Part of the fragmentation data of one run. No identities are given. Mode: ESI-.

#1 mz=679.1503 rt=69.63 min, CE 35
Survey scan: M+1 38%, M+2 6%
635.213 : 100
633.136 : 3
615.270 : 2

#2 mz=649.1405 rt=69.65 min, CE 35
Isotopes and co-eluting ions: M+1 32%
605.152 : 100
631.263 : 3
603.047 : 3
269.182 : 3
595.338 : 3
603.943 : 3
630.097 : 3
563.204 : 2
613.355 : 2

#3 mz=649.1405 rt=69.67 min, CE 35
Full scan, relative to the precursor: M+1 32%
606.351 : 100
604.275 : 27
605.661 : 24
520.669 : 13
397.237 : 12
415.256 : 9
631.748 : 7
385.318 : 7
403.937 : 7
357.151 : 6
516.785 : 5
474.263 : 5
595.403 : 5
426.408 : 5
618.433 : 5
416.233 : 5
590.124 : 5
462.088 : 4
463.137 : 4
631.126 : 4
364.354 : 4
576.453 : 4

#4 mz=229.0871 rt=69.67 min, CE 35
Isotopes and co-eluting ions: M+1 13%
173.971 : 100
211.136 : 4
185.161 : 2

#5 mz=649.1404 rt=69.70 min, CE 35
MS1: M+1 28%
605.242 : 100
595.391 : 5
588.799 : 5
613.278 : 4
630.824 : 4
603.188 : 4
397.332 : 3

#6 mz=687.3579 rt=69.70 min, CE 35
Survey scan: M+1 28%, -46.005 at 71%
643.012 : 100
669.339 : 78
518.815 : 51
610.978 : 49
665.117 : 38
641.221 : 32
353.109 : 24
405.137 : 24
625.535 : 21
386.977 : 18
670.070 : 18
531.476 : 16
566.009 : 16
292.972 : 15
640.590 : 14
371.258 : 13
623.421 : 10
537.006 : 10
565.237 : 9
525.335 : 9
365.416 : 9
558.179 : 9

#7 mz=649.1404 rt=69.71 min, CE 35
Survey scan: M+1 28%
606.271 : 100
604.247 : 23
631.234 : 13
591.259 : 8
613.330 : 8
632.007 : 7
589.270 : 7
299.139 : 6
235.092 : 6
570.201 : 6
313.223 : 5
523.630 : 5
546.194 : 4
416.162 : 4
423.041 : 4
630.152 : 4
397.198 : 3
596.452 : 3
270.209 : 3
612.035 : 3
402.083 : 3
403.944 : 2

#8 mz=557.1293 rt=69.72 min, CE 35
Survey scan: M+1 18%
513.080 : 100

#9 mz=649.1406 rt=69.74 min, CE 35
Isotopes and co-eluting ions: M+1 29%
605.190 : 100
588.613 : 3
595.345 : 2
613.106 : 2
631.360 : 2
564.407 : 2

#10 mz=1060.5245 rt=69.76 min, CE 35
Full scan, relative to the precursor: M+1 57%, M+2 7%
1013.967 : 100
1042.198 : 84
998.221 : 80
306.074 : 79
1014.662 : 38
1024.342 : 36
1028.329 : 21
980.614 : 18
1016.156 : 18
1006.029 : 16
1015.336 : 15
374.223 : 14
1039.707 : 13
998.827 : 11
936.377 : 9
838.431 : 9
875.861 : 9
864.283 : 7
1000.032 : 7
985.526 : 7
841.512 : 7
564.115 : 6

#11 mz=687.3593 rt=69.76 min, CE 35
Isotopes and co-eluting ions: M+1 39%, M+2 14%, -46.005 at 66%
641.601 : 100
569.049 : 87
643.022 : 80
545.525 : 51
193.224 : 38
471.324 : 31
523.194 : 31
672.096 : 29
655.183 : 29
427.054 : 27
461.442 : 24
563.223 : 23
303.193 : 21
595.017 : 18
660.642 : 16
669.180 : 16
666.934 : 15
599.394 : 14
596.710 : 13
469.435 : 13
667.661 : 12
515.159 : 12

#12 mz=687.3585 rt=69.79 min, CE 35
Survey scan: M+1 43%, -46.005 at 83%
643.183 : 100
669.608 : 37
641.084 : 36
623.179 : 36
645.177 : 21
563.026 : 17
407.162 : 16
587.211 : 16
652.320 : 16
641.753 : 15
626.327 : 14
639.560 : 10
544.324 : 10
447.953 : 10
659.899 : 9
425.303 : 8
284.052 : 8
591.353 : 8
655.431 : 7
684.505 : 7
589.262 : 6
661.870 : 6

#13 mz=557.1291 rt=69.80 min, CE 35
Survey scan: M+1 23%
513.191 : 100
520.569 : 3
538.816 : 3
349.184 : 3
471.181 : 3
511.167 : 2

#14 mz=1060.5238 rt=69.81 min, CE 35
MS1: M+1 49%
306.108 : 100
1013.909 : 91
1042.779 : 53
1014.818 : 43
1024.735 : 37
751.270 : 31
998.174 : 30
931.182 : 30
1041.944 : 19
730.282 : 16
920.581 : 15
837.395 : 14
725.761 : 13
743.356 : 13
1003.195 : 11
902.333 : 11
1021.421 : 10
895.597 : 6

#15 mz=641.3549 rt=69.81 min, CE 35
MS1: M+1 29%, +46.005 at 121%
623.327 : 100
609.279 : 3
618.605 : 3
447.539 : 3
565.297 : 3
597.230 : 3
211.191 : 3
613.633 : 2
579.343 : 2

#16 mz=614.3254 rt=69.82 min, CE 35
596.418 : 100
570.248 : 4
568.304 : 3
556.483 : 3
430.312 : 3
211.234 : 2
377.454 : 2
448.237 : 2

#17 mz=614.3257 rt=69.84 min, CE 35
596.420 : 100
570.324 : 4
360.303 : 4
567.858 : 3
448.242 : 2
554.643 : 2

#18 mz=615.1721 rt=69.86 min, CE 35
596.333 : 100
469.243 : 68
471.349 : 63
597.319 : 52
427.269 : 26
571.139 : 15
307.128 : 15
451.270 : 13
569.447 : 12
513.090 : 10
579.123 : 9
425.158 : 8
570.478 : 7
402.234 : 7
509.121 : 6
369.243 : 6
349.139 : 6
594.965 : 5
553.200 : 5
535.461 : 5
505.247 : 5
514.062 : 4

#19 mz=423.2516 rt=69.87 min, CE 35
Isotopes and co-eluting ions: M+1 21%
255.195 : 100

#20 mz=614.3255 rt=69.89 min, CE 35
596.321 : 100
570.206 : 9
360.306 : 4
569.528 : 4
568.029 : 3
593.989 : 3
359.203 : 3
447.221 : 2
411.171 : 2

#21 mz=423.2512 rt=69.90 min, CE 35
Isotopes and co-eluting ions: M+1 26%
255.292 : 100

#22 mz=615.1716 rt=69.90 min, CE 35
596.295 : 100
597.288 : 95
469.171 : 64
471.252 : 57
307.069 : 21
553.278 : 21
512.968 : 18
427.237 : 17
605.655 : 14
571.034 : 12
578.193 : 10
212.091 : 8
570.350 : 8
451.148 : 8
448.031 : 6
587.220 : 6
547.456 : 5
544.616 : 5
555.236 : 5
329.252 : 5
527.180 : 5
389.191 : 4

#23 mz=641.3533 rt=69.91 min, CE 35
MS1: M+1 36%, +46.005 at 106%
623.390 : 100
597.372 : 8
211.179 : 6
595.107 : 4
447.205 : 3
609.240 : 3
557.504 : 2
611.180 : 2

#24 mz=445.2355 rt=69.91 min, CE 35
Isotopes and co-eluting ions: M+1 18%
277.315 : 100
381.007 : 6
401.383 : 4
399.191 : 3
167.066 : 2
427.242 : 2

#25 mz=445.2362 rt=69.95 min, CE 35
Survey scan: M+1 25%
277.210 : 100
381.067 : 7
401.242 : 4
427.303 : 3

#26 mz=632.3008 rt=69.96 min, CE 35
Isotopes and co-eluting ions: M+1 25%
272.139 : 100
254.175 : 20
359.292 : 19
210.027 : 8
564.145 : 7
503.251 : 6
614.299 : 5
594.466 : 4
556.040 : 4
565.628 : 3
588.292 : 3
290.031 : 3
279.295 : 3
357.154 : 2
586.005 : 2

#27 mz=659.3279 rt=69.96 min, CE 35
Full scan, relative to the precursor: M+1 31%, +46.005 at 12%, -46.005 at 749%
641.232 : 100
613.248 : 47
614.997 : 46
627.192 : 45
554.048 : 40
583.374 : 36
560.910 : 34
445.255 : 31
463.195 : 27
601.126 : 25
401.460 : 21
611.574 : 20
469.037 : 16
638.312 : 15
623.730 : 12
529.703 : 12
545.238 : 12
537.022 : 12
555.819 : 11
597.561 : 10
493.922 : 10
489.495 : 10

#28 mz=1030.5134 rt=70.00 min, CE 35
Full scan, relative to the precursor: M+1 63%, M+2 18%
563.328 : 100
306.094 : 61
1012.510 : 27
545.322 : 10
929.563 : 8
983.732 : 6
577.177 : 5
309.293 : 5
968.253 : 4
869.853 : 3
325.225 : 3
925.857 : 3
757.847 : 2
984.737 : 2

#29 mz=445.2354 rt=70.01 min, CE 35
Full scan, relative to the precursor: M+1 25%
277.223 : 100
381.117 : 4
401.393 : 3
426.964 : 2

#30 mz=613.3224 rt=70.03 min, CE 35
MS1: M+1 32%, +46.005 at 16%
595.345 : 100
447.213 : 5
211.261 : 4
359.345 : 3
569.352 : 3

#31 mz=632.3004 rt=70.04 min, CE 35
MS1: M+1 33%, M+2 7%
272.094 : 100
254.074 : 23
359.235 : 18
210.168 : 4
179.012 : 3
564.034 : 2
503.182 : 2

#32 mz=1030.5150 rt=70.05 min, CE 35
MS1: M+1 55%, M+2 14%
563.192 : 100
306.098 : 72
1012.314 : 20
545.411 : 5
654.207 : 5
809.778 : 4
986.120 : 4
912.702 : 3
287.903 : 3
483.801 : 3
431.134 : 2
1009.733 : 2
801.359 : 2

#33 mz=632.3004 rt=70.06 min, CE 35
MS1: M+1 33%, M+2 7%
272.104 : 100
273.227 : 46
360.392 : 18
255.055 : 17
254.220 : 16
359.407 : 13
605.156 : 13
210.094 : 6
306.117 : 5
504.164 : 5
457.439 : 5
587.288 : 3
615.272 : 3
503.325 : 3
269.129 : 2
307.116 : 2

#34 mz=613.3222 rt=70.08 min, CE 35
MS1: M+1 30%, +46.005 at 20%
595.274 : 100
211.204 : 5
359.254 : 4
569.378 : 4
419.268 : 2
447.374 : 2
429.153 : 2

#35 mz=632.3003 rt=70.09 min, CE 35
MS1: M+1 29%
272.077 : 100
273.029 : 48
254.102 : 28
360.261 : 16
359.410 : 14
615.064 : 8
255.122 : 8
586.932 : 6
605.231 : 6
210.085 : 5
179.082 : 4
179.999 : 4
589.268 : 4
601.042 : 3
572.714 : 3
211.052 : 3
503.346 : 3
565.328 : 3
446.190 : 2
353.154 : 2

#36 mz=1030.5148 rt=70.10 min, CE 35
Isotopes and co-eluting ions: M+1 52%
563.274 : 100
306.160 : 66
1012.261 : 13
985.923 : 10
968.648 : 9
545.482 : 7
431.216 : 7
680.926 : 5
863.723 : 4
954.734 : 3
700.637 : 3
949.726 : 2
288.071 : 2
945.814 : 2

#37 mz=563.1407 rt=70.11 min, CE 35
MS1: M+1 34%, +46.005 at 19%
269.143 : 100
431.246 : 21
428.106 : 3
311.114 : 3
443.168 : 3
365.447 : 3

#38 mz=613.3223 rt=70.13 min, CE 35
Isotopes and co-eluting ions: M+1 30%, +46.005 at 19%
595.308 : 100
211.065 : 4
359.306 : 4
569.163 : 3
183.097 : 3

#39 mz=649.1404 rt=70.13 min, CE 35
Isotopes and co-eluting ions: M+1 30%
605.170 : 100
595.258 : 4
613.341 : 2
631.443 : 2

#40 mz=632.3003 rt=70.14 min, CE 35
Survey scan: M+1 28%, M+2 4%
272.120 : 100
273.216 : 49
254.007 : 25
360.396 : 23
605.241 : 10
255.171 : 8
210.158 : 7
359.268 : 5
589.208 : 4
306.124 : 4
504.118 : 4
179.152 : 3
587.087 : 2
211.250 : 2
570.539 : 2

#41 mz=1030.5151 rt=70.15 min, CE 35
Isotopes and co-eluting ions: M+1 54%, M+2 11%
563.271 : 100
306.105 : 88
564.266 : 64
307.211 : 44
1013.037 : 34
969.440 : 19
319.002 : 17
627.013 : 16
546.118 : 13
827.136 : 12
893.592 : 12
900.797 : 10
867.166 : 9
1013.644 : 8
987.341 : 7
730.879 : 7
823.252 : 7
288.283 : 6
700.498 : 6
641.280 : 4
906.848 : 4
456.052 : 4

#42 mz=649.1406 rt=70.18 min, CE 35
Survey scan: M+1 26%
605.203 : 100
602.702 : 4
595.401 : 4
613.021 : 3
631.472 : 3
427.245 : 2
473.033 : 2

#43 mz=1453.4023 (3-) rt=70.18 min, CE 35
1433.318 : 100
1295.726 : 88
1429.203 : 73
1439.082 : 49
1943.878 : 28
1310.205 : 19
1424.494 : 18
1423.285 : 17
1351.145 : 15
1419.156 : 12
1285.747 : 11
1829.511 : 11
1362.975 : 11
1289.681 : 9
1838.424 : 8
1432.396 : 7
1965.788 : 7
1425.269 : 7
1579.037 : 6
1427.913 : 6
1328.352 : 5
1422.572 : 5

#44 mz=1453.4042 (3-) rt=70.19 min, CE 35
1428.943 : 100
1433.110 : 99
1295.564 : 91
1438.864 : 48
1310.104 : 24
1424.372 : 22
1350.893 : 22
1943.914 : 20
1285.760 : 16
1425.012 : 15
1965.788 : 14
1422.800 : 14
1829.398 : 13
1432.447 : 13
1427.285 : 12
1943.199 : 10
1423.448 : 9
1289.837 : 9
1419.206 : 8
1327.729 : 8
1838.573 : 7
1285.079 : 7

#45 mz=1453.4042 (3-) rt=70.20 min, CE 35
1432.778 : 100
1428.903 : 93
1295.337 : 87
1438.769 : 58
1285.429 : 38
1309.991 : 30
1943.697 : 29
1424.254 : 23
1350.835 : 22
1828.877 : 19
1362.376 : 15
1422.911 : 15
1433.489 : 11
1837.993 : 10
1965.509 : 8
1327.600 : 8
1593.810 : 7
1426.877 : 7
1925.786 : 6
1584.528 : 6
1344.886 : 6
1225.051 : 6

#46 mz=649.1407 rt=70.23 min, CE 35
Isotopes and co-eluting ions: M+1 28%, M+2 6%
605.226 : 100
587.782 : 8
589.030 : 6
595.352 : 5
631.301 : 4
473.526 : 3
501.578 : 3

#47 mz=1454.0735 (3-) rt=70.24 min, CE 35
1295.700 : 100
1428.959 : 99
1433.046 : 99
1438.912 : 59
1310.346 : 29
1944.011 : 25
1351.043 : 20
1422.909 : 20
1424.840 : 16
1965.596 : 15
1829.177 : 14
1294.997 : 13
1285.332 : 11
1418.967 : 10
1943.278 : 10
1412.560 : 8
1427.530 : 8
1289.710 : 7
1423.873 : 7
1341.033 : 7
1838.306 : 7
1327.821 : 6

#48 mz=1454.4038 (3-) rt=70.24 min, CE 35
1433.216 : 100
1429.138 : 82
1295.724 : 76
1438.983 : 74
1310.368 : 30
1943.652 : 22
1423.208 : 18
1424.782 : 17
1351.070 : 16
1944.563 : 15
1286.040 : 11
1327.996 : 11
1829.111 : 11
1289.762 : 10
1423.978 : 9
1829.839 : 9
1427.657 : 9
1965.700 : 8
1432.465 : 8
1966.466 : 7
1419.439 : 7
1838.501 : 6

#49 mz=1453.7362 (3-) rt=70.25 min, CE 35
1432.853 : 100
1428.807 : 82
1295.362 : 77
1438.818 : 39
1943.662 : 31
1350.825 : 23
1310.105 : 21
1422.873 : 20
1289.474 : 16
1327.644 : 14
1829.071 : 13
1965.450 : 12
1424.096 : 12
1285.240 : 11
1425.033 : 9
1934.559 : 8
1813.915 : 6
1426.922 : 6
1362.342 : 6
1257.139 : 6
1247.201 : 5
1838.087 : 4

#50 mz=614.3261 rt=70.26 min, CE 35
596.288 : 100
570.300 : 6
447.907 : 3
212.104 : 2
360.295 : 2

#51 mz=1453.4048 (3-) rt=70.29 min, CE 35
1432.980 : 100
1429.058 : 84
1295.567 : 73
1438.851 : 51
1310.121 : 20
1422.920 : 19
1943.941 : 19
1424.059 : 15
1424.845 : 15
1285.491 : 15
1350.867 : 14
1829.461 : 10
1289.861 : 10
1965.753 : 10
1419.059 : 10
1943.139 : 9
1828.662 : 8
1838.188 : 7
1426.924 : 6
1365.541 : 6
1427.908 : 6
1362.144 : 6

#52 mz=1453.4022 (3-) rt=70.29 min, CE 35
1429.092 : 100
1295.861 : 91
1433.311 : 81
1439.134 : 66
1423.296 : 26
1432.626 : 24
1310.544 : 23
1424.385 : 20
1943.648 : 17
1351.051 : 15
1362.684 : 13
1829.656 : 12
1285.842 : 12
1944.361 : 11
1295.101 : 11
1427.674 : 10
1419.064 : 10
1966.105 : 9
1425.145 : 8
1289.671 : 8
1828.716 : 8
1437.992 : 7

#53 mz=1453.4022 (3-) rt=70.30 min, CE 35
1432.938 : 100
1428.907 : 96
1295.404 : 64
1438.693 : 36
1310.080 : 17
1285.299 : 17
1943.272 : 17
1422.845 : 16
1350.843 : 12
1837.949 : 10
1423.995 : 9
1426.746 : 9
1362.391 : 8
1304.039 : 7
1578.484 : 6
1965.200 : 6
1829.294 : 5
1943.951 : 5
1424.928 : 5
1828.682 : 5
1419.155 : 5
1701.095 : 5

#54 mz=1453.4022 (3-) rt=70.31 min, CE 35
1433.461 : 100
1429.325 : 97
1439.092 : 65
1296.125 : 62
1295.499 : 48
1424.646 : 31
1423.401 : 29
1310.356 : 24
1351.294 : 21
1944.539 : 15
1285.666 : 15
1427.496 : 13
1439.743 : 12
1829.238 : 11
1943.789 : 11
1290.023 : 11
1432.855 : 10
1966.349 : 9
1830.089 : 9
1418.780 : 8
1838.437 : 8
1425.677 : 8

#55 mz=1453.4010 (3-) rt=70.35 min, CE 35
1429.291 : 100
1295.882 : 84
1433.497 : 82
1439.238 : 70
1424.643 : 22
1310.714 : 22
1944.302 : 20
1285.909 : 15
1432.670 : 15
1943.568 : 12
1423.025 : 11
1829.425 : 11
1423.694 : 11
1351.573 : 11
1289.921 : 10
1328.139 : 10
1965.956 : 9
1350.920 : 8
1419.362 : 7
1944.932 : 7
1966.751 : 7
1410.413 : 7

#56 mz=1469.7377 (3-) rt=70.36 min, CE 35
1321.928 : 100
1235.157 : 60
1451.366 : 37
1440.000 : 37

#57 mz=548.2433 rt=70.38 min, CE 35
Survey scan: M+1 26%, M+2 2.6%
306.064 : 100
288.014 : 45
254.095 : 45
504.348 : 13
514.179 : 8
340.142 : 8
530.027 : 7
470.342 : 7
272.161 : 7
178.919 : 5
210.168 : 4
452.307 : 4
496.268 : 3
382.187 : 3
235.997 : 3

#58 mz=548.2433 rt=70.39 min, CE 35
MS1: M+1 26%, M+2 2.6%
306.138 : 100
288.031 : 57
254.046 : 53
307.166 : 31
289.093 : 22
452.231 : 17
475.457 : 17
514.245 : 17
504.338 : 16
531.237 : 15
255.026 : 13
530.317 : 13
457.331 : 13
496.521 : 12
505.264 : 11
470.372 : 11
272.152 : 8
340.177 : 7
471.394 : 6
503.287 : 6
179.123 : 5
515.297 : 5

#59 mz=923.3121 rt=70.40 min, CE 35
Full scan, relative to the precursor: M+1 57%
727.170 : 100
905.051 : 11
875.130 : 7
781.307 : 7
371.173 : 2

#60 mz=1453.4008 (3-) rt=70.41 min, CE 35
1433.403 : 100
1429.311 : 97
1439.251 : 76
1295.945 : 67
1423.302 : 21
1944.480 : 20
1310.604 : 19
1351.151 : 17
1286.007 : 16
1328.260 : 14
1829.904 : 13
1424.997 : 12
1966.121 : 11
1829.047 : 10
1424.143 : 9
1438.409 : 9
1419.208 : 7
1362.987 : 6
1427.901 : 5
1943.620 : 5
1289.755 : 5
1304.748 : 5

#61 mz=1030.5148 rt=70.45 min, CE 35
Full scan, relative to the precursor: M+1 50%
306.137 : 100
563.144 : 39
1012.252 : 32
968.445 : 19
1012.886 : 5
994.841 : 5
288.171 : 4
837.986 : 4
374.314 : 3
545.272 : 2
673.160 : 2
957.929 : 2
840.417 : 2
729.861 : 2

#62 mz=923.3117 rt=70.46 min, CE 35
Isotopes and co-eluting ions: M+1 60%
727.245 : 100
905.140 : 11
725.137 : 4
875.046 : 3
551.164 : 3
780.758 : 2
781.415 : 2
868.818 : 2
501.359 : 2

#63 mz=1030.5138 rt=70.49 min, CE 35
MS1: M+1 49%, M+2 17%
306.163 : 100
563.159 : 79
968.502 : 25
1012.198 : 23
469.505 : 6
832.014 : 4
730.817 : 4
325.189 : 4
976.446 : 3
699.339 : 2

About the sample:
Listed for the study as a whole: Petroselinum crispum, blank sample
Instrument: LTQ-FT (Thermo Fisher Scientific)
Sample: organism: Petroselinum crispum; cultivar: Paramount; treatment: greenhouse grown; tissue: shoot
Dataset: LC-MS analysis of parsley
